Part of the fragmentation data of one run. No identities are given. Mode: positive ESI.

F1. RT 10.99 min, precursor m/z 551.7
- 551.6	9999
- 549.6	3090
- 529.8	2617
- 214.2	2446
- 490.1	2403
- 527.3	2231
- 270.3	2146
- 311.3	2146
- 521.6	2102
- 552.1	2102
- 186.9	2017
- 404.9	2017
- 548.4	2017
- 273.2	1973
- 551.6	1973
- 270.3	1888
- 270.3	1888
- 481.3	1845
- 226.9	1802
- 509.3	1802
- 282.3	1760
- 294.9	1760

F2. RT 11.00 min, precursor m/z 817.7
- 817.6	9999
- 539.3	4489
- 538.3	2619
- 540.3	2301
- 227.0	2073
- 541.3	1534
- 430.9	1376
- 815.1	1269
- 159.0	944
- 362.9	908
- 525.8	696
- 494.6	644
- 498.9	547
- 456.8	538
- 215.2	485
- 566.9	476
- 443.9	459
- 478.3	450
- 294.9	432
- 431.0	432
- 435.2	432
- 814.6	432

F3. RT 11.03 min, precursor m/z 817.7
- 817.6	9999
- 539.3	6586
- 538.3	4106
- 540.3	3874
- 815.5	1280
- 814.6	1177
- 227.0	1153
- 815.1	784
- 541.3	761
- 174.9	611
- 515.9	600
- 338.9	588
- 159.0	577
- 815.6	577
- 473.9	565
- 504.4	565
- 425.1	554
- 494.6	554
- 477.3	531
- 541.8	531
- 229.1	519
- 817.3	519

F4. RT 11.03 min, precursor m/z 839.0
- 227.0	9999
- 566.9	3813
- 430.9	2374
- 159.0	1789
- 634.9	1288
- 498.9	1187
- 702.9	1187
- 362.9	1087
- 703.9	1087
- 134.3	1003
- 636.9	986
- 126.8	970
- 723.8	903
- 517.3	853
- 228.0	836
- 296.9	820
- 437.2	803
- 691.8	803
- 770.8	803
- 225.5	786
- 320.9	769
- 45.5	752

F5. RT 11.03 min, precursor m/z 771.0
- 227.0	9999
- 498.9	3989
- 430.9	2956
- 362.9	2463
- 566.9	2446
- 159.0	2151
- 634.9	1888
- 702.9	1067
- 271.0	854
- 498.8	837
- 201.0	821
- 456.9	804
- 56.7	739
- 497.1	739
- 176.1	723
- 241.1	706
- 242.9	706
- 352.8	690
- 712.7	690
- 557.8	673
- 770.7	640
- 320.9	624

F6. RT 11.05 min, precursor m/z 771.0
- 227.0	9999
- 498.9	3571
- 159.0	3388
- 566.9	3169
- 430.9	2636
- 567.9	1538
- 634.9	1501
- 362.9	1483
- 634.8	1208
- 235.1	1153
- 441.3	1025
- 517.3	1025
- 702.9	1025
- 598.2	1007
- 221.8	952
- 553.5	915
- 741.1	915
- 502.7	842
- 108.1	824
- 330.3	824
- 533.6	824
- 205.0	806

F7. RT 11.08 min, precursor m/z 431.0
- 227.0	9999
- 159.0	2252
- 192.8	1221
- 76.8	1088
- 67.4	1011
- 124.0	973
- 229.0	954
- 143.4	878
- 429.4	859
- 143.2	820
- 159.0	820
- 252.9	820
- 257.2	801
- 311.3	782
- 297.2	763
- 365.0	744
- 312.3	706
- 365.2	706
- 379.0	687
- 149.0	668
- 198.0	668
- 184.9	611

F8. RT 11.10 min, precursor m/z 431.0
- 227.0	9999
- 159.0	3247
- 228.0	2090
- 184.9	984
- 227.2	846
- 100.6	829
- 240.2	829
- 245.0	812
- 114.7	760
- 314.3	760
- 371.1	760
- 429.3	725
- 431.2	708
- 229.0	691
- 318.9	691
- 429.2	691
- 320.9	674
- 335.1	674
- 152.9	656
- 316.3	639
- 234.1	622
- 361.2	604

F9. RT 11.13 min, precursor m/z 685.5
- 685.4	9999
- 227.0	3088
- 683.4	1712
- 159.0	1355
- 214.7	1135
- 603.4	1056
- 201.0	956
- 598.9	936
- 189.0	856
- 255.2	856
- 495.6	837
- 548.3	837
- 153.0	796
- 359.0	777
- 467.7	777
- 682.7	777
- 415.8	757
- 559.8	717
- 583.5	717
- 681.6	717
- 371.2	697
- 414.8	697

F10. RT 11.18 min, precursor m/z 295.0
- 227.0	9999
- 159.0	7372
- 293.2	3530
- 160.1	1714
- 228.0	1285
- 295.2	1108
- 182.9	960
- 161.1	857
- 254.2	768
- 181.2	724
- 151.0	650
- 233.2	650
- 293.2	650
- 235.1	635
- 283.1	635
- 225.1	620
- 252.9	620
- 229.0	605
- 293.2	605
- 56.0	576
- 293.1	576
- 110.1	561

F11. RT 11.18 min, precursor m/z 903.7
- 227.0	9999
- 903.6	4182
- 634.9	3132
- 770.9	2605
- 430.9	2384
- 362.9	2323
- 566.9	1817
- 159.0	1413
- 838.9	1373
- 459.2	1293
- 498.9	1252
- 521.2	1232
- 538.3	1152
- 702.9	1111
- 635.9	1091
- 363.9	1050
- 900.9	1050
- 294.1	1030
- 353.2	970
- 585.5	970
- 369.4	929
- 294.9	909

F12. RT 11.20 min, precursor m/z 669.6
- 669.5	9999
- 226.9	2732
- 362.9	1874
- 430.9	1058
- 159.0	997
- 667.5	980
- 363.9	453
- 669.5	453
- 179.3	399
- 284.3	393
- 473.9	381
- 556.9	375
- 667.0	375
- 311.3	351
- 216.4	345
- 566.9	345
- 193.1	327
- 283.3	308
- 667.4	302
- 668.0	302
- 361.9	296
- 635.9	290

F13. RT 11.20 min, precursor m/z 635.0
- 227.0	9999
- 362.9	4025
- 159.0	3383
- 430.9	2344
- 294.9	1980
- 633.4	1501
- 482.5	1023
- 283.3	990
- 364.9	990
- 494.6	973
- 583.9	973
- 634.7	957
- 432.9	940
- 227.2	924
- 632.4	924
- 312.3	842
- 634.6	825
- 295.0	809
- 600.4	809
- 91.2	776
- 291.2	776
- 431.9	759

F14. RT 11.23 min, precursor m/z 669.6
- 669.5	9999
- 227.0	3010
- 430.9	2044
- 669.6	1305
- 159.0	894
- 362.9	822
- 431.9	699
- 667.5	688
- 283.3	637
- 666.7	596
- 254.3	576
- 330.2	565
- 523.6	524
- 97.4	503
- 667.9	503
- 185.9	473
- 639.4	462
- 667.4	462
- 202.0	442
- 606.4	442
- 669.3	442
- 498.9	431

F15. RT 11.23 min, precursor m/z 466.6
- 466.5	9999
- 466.3	1516
- 464.5	1156
- 466.4	1078
- 226.9	937
- 464.7	937
- 252.9	843
- 451.4	843
- 269.2	828
- 428.2	828
- 466.8	765
- 407.2	734
- 242.2	719
- 268.3	703
- 287.1	703
- 392.3	703
- 464.3	687
- 427.3	656
- 177.1	641
- 307.2	641
- 362.9	625
- 464.8	625

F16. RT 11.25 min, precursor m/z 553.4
- 497.3	9999
- 550.6	3947
- 551.6	3220
- 498.3	2473
- 508.5	1734
- 551.4	1615
- 509.5	877
- 441.2	807
- 553.4	757
- 227.0	738
- 284.3	698
- 518.9	658
- 466.3	608
- 286.3	578
- 216.9	558
- 459.3	558
- 179.4	529
- 199.1	518
- 283.3	518
- 243.6	489
- 498.3	478
- 499.3	468

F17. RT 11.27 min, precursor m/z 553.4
- 497.3	9999
- 498.3	2291
- 550.6	1294
- 499.3	790
- 551.6	738
- 508.5	636
- 551.4	568
- 553.4	550
- 441.2	357

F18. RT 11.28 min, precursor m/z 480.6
- 480.5	9999
- 227.0	825
- 478.5	704
- 384.5	503
- 264.9	493
- 301.2	473
- 434.3	473
- 191.1	463
- 240.3	463
- 315.2	463
- 478.8	463
- 479.0	463
- 140.0	442
- 238.2	442
- 286.3	442
- 480.5	442
- 478.2	423
- 242.3	402
- 251.1	402
- 415.2	392
- 466.4	382
- 226.3	372

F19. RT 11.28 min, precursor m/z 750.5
- 709.4	9999
- 711.4	6791
- 710.4	5205
- 746.8	3913
- 712.4	3855
- 227.0	2368
- 747.8	2251
- 748.9	1605
- 388.9	1389
- 362.9	1174
- 669.5	1174
- 319.2	1155
- 713.4	1076
- 750.4	1037
- 694.3	978
- 305.2	939
- 696.3	900
- 453.8	881
- 228.0	861
- 242.9	861
- 264.0	861
- 650.5	861

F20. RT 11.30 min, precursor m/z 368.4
- 368.4	9999
- 282.3	6171
- 326.3	5063
- 283.3	1752
- 327.3	1598
- 308.3	1029
- 368.4	959
- 301.2	806
- 184.9	382
- 299.3	377
- 298.3	359
- 284.3	354
- 312.3	331
- 324.3	303
- 233.2	279
- 252.9	279
- 181.7	275
- 328.1	275
- 245.3	265
- 50.1	261
- 313.7	256
- 127.4	242

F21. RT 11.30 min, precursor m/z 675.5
- 675.4	9999
- 430.9	1598
- 336.9	1400
- 201.0	1185
- 640.9	1095
- 672.8	1059
- 252.9	934
- 91.0	915
- 404.8	915
- 663.5	915
- 670.7	898
- 159.0	843
- 213.2	843
- 226.9	843
- 607.1	843
- 642.4	843
- 672.2	826
- 621.7	808
- 672.4	808
- 146.1	790
- 671.5	772
- 403.0	754

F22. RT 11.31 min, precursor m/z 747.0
- 709.4	9999
- 710.4	5112
- 746.9	4499
- 711.4	1913
- 362.9	1479
- 744.8	1001
- 159.0	912
- 252.9	882
- 372.2	792
- 583.8	792
- 693.3	777
- 747.0	762
- 106.9	732
- 243.9	732
- 236.2	718
- 333.1	718
- 744.4	702
- 226.9	688
- 228.0	688
- 744.6	688
- 564.5	673
- 719.9	673

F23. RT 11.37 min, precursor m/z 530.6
- 530.5	9999
- 226.9	1789
- 159.0	451
- 430.9	259
- 528.5	217
- 228.0	202
- 394.2	189
- 524.2	180
- 234.2	174
- 498.9	165
- 527.3	159
- 461.4	156
- 497.3	153
- 503.7	150
- 530.8	150
- 441.5	147
- 350.7	144
- 131.7	132
- 139.1	132
- 395.2	132
- 503.7	132
- 362.9	129

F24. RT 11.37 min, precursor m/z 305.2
- 305.2	9999
- 305.2	1940
- 303.1	1048
- 150.1	708
- 250.0	695
- 235.1	603
- 251.0	577
- 304.9	577
- 285.2	564
- 158.1	550
- 235.0	550
- 237.0	511
- 124.0	498
- 170.1	485
- 303.1	485
- 158.7	459

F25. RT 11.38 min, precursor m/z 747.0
- 709.4	9999
- 710.4	3022
- 711.4	1571
- 746.8	1133
- 693.3	1035
- 226.9	611
- 744.8	429
- 653.3	407
- 447.9	389
- 694.3	305
- 745.4	305

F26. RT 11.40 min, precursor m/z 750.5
- 709.4	9999
- 711.4	5327
- 710.4	5205
- 712.4	2259
- 713.4	484
- 746.8	417
- 750.4	380

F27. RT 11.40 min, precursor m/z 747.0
- 709.4	9999
- 710.4	3960
- 711.4	1865
- 746.8	1116
- 693.4	573

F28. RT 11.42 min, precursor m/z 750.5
- 709.4	9999
- 711.4	5078
- 710.4	4296
- 712.4	1656
- 713.4	477
- 693.3	311

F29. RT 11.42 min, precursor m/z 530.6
- 530.5	9999
- 227.0	1874
- 528.5	426
- 159.0	395
- 294.9	327
- 530.5	300
- 362.9	232
- 256.3	205
- 279.1	205
- 351.3	205
- 531.0	190
- 451.8	186
- 530.4	186
- 485.4	182
- 130.0	175
- 527.4	175
- 226.0	171
- 260.0	171
- 404.9	171
- 527.8	171
- 146.1	163
- 466.4	163

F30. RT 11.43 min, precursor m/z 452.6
- 452.5	9999
- 228.3	950
- 413.3	818
- 261.0	804
- 329.1	804
- 253.9	731
- 320.9	716
- 386.2	716
- 228.2	687
- 228.3	658
- 226.3	629
- 254.3	629
- 301.2	629
- 242.3	614
- 384.7	614
- 159.0	585
- 249.9	585
- 260.0	570
- 352.8	570
- 287.9	555
- 371.1	555
- 452.3	541

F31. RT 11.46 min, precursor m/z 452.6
- 452.5	9999
- 450.5	854
- 250.6	669
- 261.1	655
- 450.3	655
- 250.9	641
- 419.2	641
- 451.0	641
- 190.0	627
- 387.1	627
- 418.3	627
- 181.0	612
- 228.3	612
- 432.3	612
- 216.9	598
- 286.3	584
- 300.1	584
- 166.9	570
- 319.0	570
- 371.5	555
- 385.2	541
- 405.4	527

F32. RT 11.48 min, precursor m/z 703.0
- 430.9	9999
- 227.0	7099
- 159.0	3945
- 699.5	3122
- 566.9	2881
- 362.9	2350
- 699.0	1938
- 417.2	1921
- 345.2	1800
- 498.9	1698
- 698.5	1474
- 289.1	1286
- 700.0	1286
- 401.2	1269
- 431.9	1269
- 669.5	1252
- 305.1	1200
- 294.9	1115
- 52.5	1029
- 402.9	1029
- 499.9	1029
- 634.9	995

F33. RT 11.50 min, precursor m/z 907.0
- 227.0	9999
- 362.9	4521
- 702.9	3181
- 498.9	2893
- 634.9	2203
- 566.9	1800
- 770.8	1648
- 494.6	1571
- 201.0	1532
- 430.9	1437
- 294.9	1283
- 226.9	1226
- 565.3	1169
- 271.0	1016
- 332.3	1016
- 566.9	996
- 402.4	958
- 564.8	920
- 637.0	920
- 635.9	900
- 903.6	900
- 197.0	881

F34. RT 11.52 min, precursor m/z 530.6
- 530.5	9999
- 226.9	1452
- 159.0	372
- 294.9	323
- 528.5	302
- 528.5	285
- 430.9	277
- 385.4	265
- 266.0	252
- 174.3	240
- 530.5	236
- 530.3	227
- 325.0	203
- 395.5	203
- 471.3	199
- 469.8	190
- 184.9	182
- 228.0	182
- 229.0	182
- 390.1	182
- 477.4	182
- 507.3	182

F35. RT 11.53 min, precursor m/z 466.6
- 466.5	9999
- 466.8	1133
- 266.0	698
- 362.9	652
- 159.0	595
- 298.9	583
- 466.2	583
- 464.5	538
- 328.7	515
- 466.3	492
- 463.3	481
- 227.2	469
- 303.1	469
- 466.3	469
- 243.3	458
- 270.3	446
- 305.1	446
- 463.8	446
- 466.6	435
- 238.3	423
- 466.4	400
- 227.0	366

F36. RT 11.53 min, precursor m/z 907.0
- 227.0	9999
- 634.9	3405
- 362.9	3000
- 770.9	2715
- 159.0	1871
- 903.6	1703
- 566.9	1686
- 838.8	1400
- 904.6	1400
- 607.3	1214
- 294.9	1180
- 430.9	1180
- 702.9	1113
- 581.2	995
- 662.3	978
- 498.9	961
- 538.0	961
- 228.0	911
- 906.8	911
- 391.2	860
- 162.0	776
- 469.9	776

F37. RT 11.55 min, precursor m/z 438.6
- 438.5	9999
- 371.2	713
- 215.3	524
- 238.3	455
- 342.6	430
- 346.2	430
- 438.2	421
- 371.0	387
- 242.3	352
- 371.2	327
- 119.2	318
- 303.2	318
- 359.1	318
- 301.2	309
- 369.4	309
- 435.4	301
- 284.3	283
- 369.2	223

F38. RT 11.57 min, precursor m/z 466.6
- 466.5	9999
- 464.5	593
- 463.8	568
- 227.0	521
- 466.3	484
- 466.8	466
- 466.6	296
- 464.3	278
- 397.3	275
- 159.0	267
- 463.3	257
- 257.7	210
- 242.3	199
- 466.3	199
- 294.9	195
- 466.4	195
- 452.4	192
- 70.1	188
- 423.4	181
- 264.9	173
- 267.0	170
- 277.1	166

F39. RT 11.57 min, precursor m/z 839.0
- 227.0	9999
- 566.9	2942
- 634.9	2199
- 159.0	1991
- 362.9	1916
- 498.9	1798
- 702.9	1769
- 517.3	1352
- 430.9	1218
- 770.9	1129
- 699.5	876
- 181.1	862
- 224.5	832
- 104.3	758
- 119.0	758
- 522.6	758
- 241.0	713
- 359.0	713
- 462.9	713
- 68.0	698
- 342.9	698
- 587.5	684

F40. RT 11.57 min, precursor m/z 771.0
- 227.0	9999
- 430.9	4211
- 566.9	3828
- 473.1	2956
- 498.9	2649
- 159.0	2435
- 417.0	2312
- 362.9	2206
- 634.9	1761
- 346.2	1409
- 361.0	1271
- 431.9	1103
- 702.9	918
- 474.1	857
- 529.1	842
- 111.9	766
- 345.2	766
- 699.5	735
- 362.0	704
- 365.2	704
- 567.9	704
- 430.6	674

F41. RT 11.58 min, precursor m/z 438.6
- 438.5	9999
- 301.2	1266
- 371.2	1202
- 214.3	807
- 194.1	791
- 340.5	696
- 224.6	680
- 256.3	665
- 384.5	649
- 186.2	601
- 202.7	601
- 354.0	601
- 162.0	585
- 292.9	585
- 320.2	585
- 286.3	554
- 290.3	554
- 331.7	554
- 438.2	506
- 436.2	490
- 438.3	395

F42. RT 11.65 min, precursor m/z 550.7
- 550.6	9999
- 464.5	2121
- 508.5	1791
- 548.6	1634
- 282.3	1582
- 255.3	1009
- 465.5	870
- 312.3	835
- 254.3	800
- 550.7	800
- 281.2	782
- 492.6	782
- 550.7	765
- 493.6	731
- 315.3	713
- 441.3	713
- 298.3	696
- 481.3	696
- 201.1	678
- 276.9	678
- 296.3	678
- 226.2	643

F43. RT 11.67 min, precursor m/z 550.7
- 550.6	9999
- 508.5	2115
- 550.6	1745
- 481.3	1273
- 108.0	1129
- 548.3	1109
- 70.4	1088
- 143.0	1067
- 363.2	1027
- 506.6	1006
- 224.2	986
- 412.9	924
- 204.9	903
- 281.2	903
- 492.6	903
- 506.6	903
- 509.5	903
- 550.7	903
- 258.3	883
- 403.3	883
- 256.3	862
- 452.9	862

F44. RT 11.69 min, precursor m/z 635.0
- 227.0	9999
- 362.9	9398
- 430.9	8163
- 159.0	3603
- 498.9	3430
- 363.9	2120
- 482.5	1422
- 294.9	1311
- 431.9	1213
- 631.4	821
- 432.9	784
- 91.0	711
- 633.1	686
- 134.0	674
- 313.1	662
- 633.4	662
- 631.6	649
- 228.0	637
- 281.1	601
- 296.9	601
- 434.9	601
- 553.4	601

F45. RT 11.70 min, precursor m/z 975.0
- 227.0	9999
- 838.8	4965
- 362.9	3003
- 702.9	2732
- 430.9	2280
- 466.5	2235
- 294.9	1760
- 498.9	1760
- 494.6	1693
- 859.8	1444
- 480.1	1377
- 770.8	1355
- 700.9	1219
- 566.9	1196
- 680.7	1196
- 74.1	1174
- 405.8	1174
- 467.5	1151
- 610.7	1151
- 411.1	1106
- 703.1	1106
- 301.2	1038

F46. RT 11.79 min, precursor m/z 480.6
- 480.5	9999
- 256.3	1345
- 257.3	864
- 242.3	567
- 418.4	538
- 179.0	500
- 478.5	490
- 111.0	480
- 168.9	432
- 146.1	423
- 159.0	423
- 367.2	423
- 284.3	413
- 209.0	403
- 320.2	394
- 480.3	394
- 353.4	384
- 240.3	375
- 347.3	375
- 480.4	375
- 441.4	365
- 84.7	355

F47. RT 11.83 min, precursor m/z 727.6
- 685.4	9999
- 686.4	3520
- 727.5	2218
- 727.5	2159
- 226.9	2101
- 728.0	1926
- 593.8	1595
- 430.9	1459
- 687.4	1401
- 725.8	1186
- 592.8	1128
- 228.0	1031
- 159.0	992
- 456.9	934
- 658.6	934
- 608.5	914
- 687.5	875
- 488.9	856
- 421.2	817
- 459.1	817
- 657.2	817
- 685.3	817

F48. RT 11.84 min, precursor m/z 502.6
- 502.5	9999
- 227.0	1523
- 500.5	910
- 229.0	536
- 228.0	492
- 431.9	427
- 320.9	383
- 496.8	383
- 295.9	361
- 388.9	353
- 159.0	331
- 437.2	313
- 502.3	292
- 146.1	270
- 243.0	270
- 266.0	226
- 362.9	226
- 499.4	226
- 444.8	222
- 264.9	218
- 91.0	213
- 499.4	213

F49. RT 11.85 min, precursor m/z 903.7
- 227.0	9999
- 159.0	2109
- 702.9	1578
- 466.5	1527
- 770.9	1474
- 634.9	1389
- 362.9	1372
- 575.3	1372
- 294.9	1304
- 352.9	1252
- 538.2	1183
- 333.2	1115
- 901.6	1115
- 903.6	1115
- 566.9	1080
- 363.9	1046
- 430.9	978
- 497.9	909
- 558.5	892
- 228.0	875
- 290.1	857
- 624.5	857

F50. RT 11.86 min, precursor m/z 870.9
- 227.0	9999
- 362.9	4184
- 430.9	1966
- 634.9	1861
- 498.9	1799
- 159.0	1758
- 870.7	1673
- 566.9	1568
- 867.6	1276
- 736.7	1150
- 353.3	1088
- 117.5	1067
- 378.9	1025
- 431.9	1025
- 363.9	1004
- 501.0	1004
- 228.0	983
- 253.1	962
- 259.0	962
- 393.4	920
- 301.2	900
- 394.4	900

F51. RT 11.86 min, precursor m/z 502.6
- 502.5	9999
- 227.0	1608
- 500.5	450
- 362.9	368
- 430.9	347
- 502.3	237
- 437.1	173
- 371.2	169
- 228.0	164
- 320.9	159
- 184.9	148
- 227.0	122
- 159.0	119
- 499.8	119
- 502.9	119
- 113.1	117
- 451.2	117
- 169.2	115
- 302.2	115
- 357.4	115
- 433.0	115
- 252.9	112

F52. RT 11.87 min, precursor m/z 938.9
- 227.0	9999
- 362.9	2954
- 498.9	2505
- 935.6	2483
- 634.9	2304
- 159.0	2013
- 503.2	1969
- 608.3	1857
- 566.9	1744
- 606.3	1611
- 592.1	1521
- 229.0	1432
- 522.6	1432
- 430.9	1387
- 607.2	1276
- 873.1	1252
- 466.5	1230
- 363.9	1208
- 465.5	1186
- 936.6	1186
- 385.2	1163
- 505.2	1163

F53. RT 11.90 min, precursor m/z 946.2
- 466.5	9999
- 467.5	4050
- 227.0	1456
- 468.5	1432
- 362.9	1345
- 439.1	975
- 159.0	950
- 408.5	889
- 917.6	803
- 452.4	666
- 315.9	642
- 608.9	630
- 523.6	605
- 216.9	593
- 87.2	580
- 152.0	580
- 942.9	568
- 284.3	555
- 448.7	555
- 180.7	543
- 396.3	543
- 471.3	543

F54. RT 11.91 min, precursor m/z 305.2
- 305.2	9999
- 303.1	1826
- 235.1	1000
- 305.2	848
- 303.2	771
- 291.0	630
- 305.2	630
- 91.2	619
- 104.0	609
- 212.8	565
- 269.1	489
- 190.1	456
- 46.0	446
- 241.1	446
- 266.8	446
- 224.0	435
- 72.5	424
- 212.2	424
- 213.2	424
- 153.1	413
- 303.1	402

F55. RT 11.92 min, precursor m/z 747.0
- 709.4	9999
- 746.8	4482
- 710.4	3657
- 711.4	1555
- 744.8	1263
- 227.0	1130
- 362.9	1069
- 693.3	826
- 430.9	717
- 201.0	693
- 108.0	632
- 217.1	620
- 694.3	595
- 276.6	571
- 475.3	559
- 338.1	547
- 541.9	535
- 744.4	535
- 53.4	522
- 371.2	510
- 336.8	498
- 482.5	498

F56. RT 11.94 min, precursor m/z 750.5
- 709.4	9999
- 711.4	6157
- 710.4	5414
- 746.8	2639
- 712.4	2181
- 747.8	1621
- 227.0	1241
- 294.9	846
- 748.9	696
- 488.9	680
- 713.4	601
- 466.5	569
- 494.6	561
- 713.4	561
- 695.4	458
- 590.1	451
- 711.3	443
- 712.9	443
- 522.6	427
- 159.0	411
- 616.3	411
- 438.2	395

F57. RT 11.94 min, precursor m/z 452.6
- 452.5	9999
- 122.5	784
- 257.1	784
- 418.2	688
- 229.0	660
- 385.1	660
- 181.0	633
- 216.9	605
- 224.9	591
- 450.9	591
- 433.2	578
- 252.9	564
- 261.0	564
- 452.6	550
- 191.6	536
- 227.0	495
- 259.0	495
- 381.8	495
- 256.3	482
- 452.5	330

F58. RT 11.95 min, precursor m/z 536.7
- 536.6	9999
- 533.3	1672
- 227.0	1655
- 201.0	1531
- 492.5	1334
- 266.0	1317
- 533.6	1299
- 520.6	1210
- 520.5	1192
- 534.3	1174
- 528.4	925
- 179.4	890
- 280.3	890
- 533.2	890
- 534.8	871
- 336.9	818
- 266.3	801
- 268.3	801
- 269.0	783
- 284.3	765
- 489.8	765
- 532.8	765

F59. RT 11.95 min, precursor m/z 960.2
- 480.5	9999
- 227.0	4196
- 481.5	3213
- 362.9	1267
- 482.5	1267
- 825.7	1191
- 959.8	1134
- 159.1	1115
- 494.6	1077
- 827.7	983
- 301.1	964
- 737.3	945
- 430.9	926
- 507.2	926
- 352.9	908
- 933.9	908
- 278.9	870
- 845.3	870
- 482.6	851
- 895.6	851
- 466.6	794
- 312.0	775

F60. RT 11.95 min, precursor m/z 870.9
- 227.0	9999
- 838.9	2956
- 634.9	2663
- 734.7	2619
- 430.9	2212
- 566.9	2145
- 362.9	2009
- 702.9	1850
- 868.6	1783
- 868.7	1557
- 870.7	1512
- 498.9	1467
- 867.8	1286
- 183.0	1265
- 692.8	1265
- 870.8	1219
- 805.3	1196
- 868.8	1196
- 49.6	1174
- 294.9	1174
- 867.7	1128
- 447.9	1106

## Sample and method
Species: Cyanobacteria
MS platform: maXis
Preparation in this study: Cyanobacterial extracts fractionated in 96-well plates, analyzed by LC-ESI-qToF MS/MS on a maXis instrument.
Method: LC-ESI-qToF MS/MS, maXis
Project: Cyanobacteria
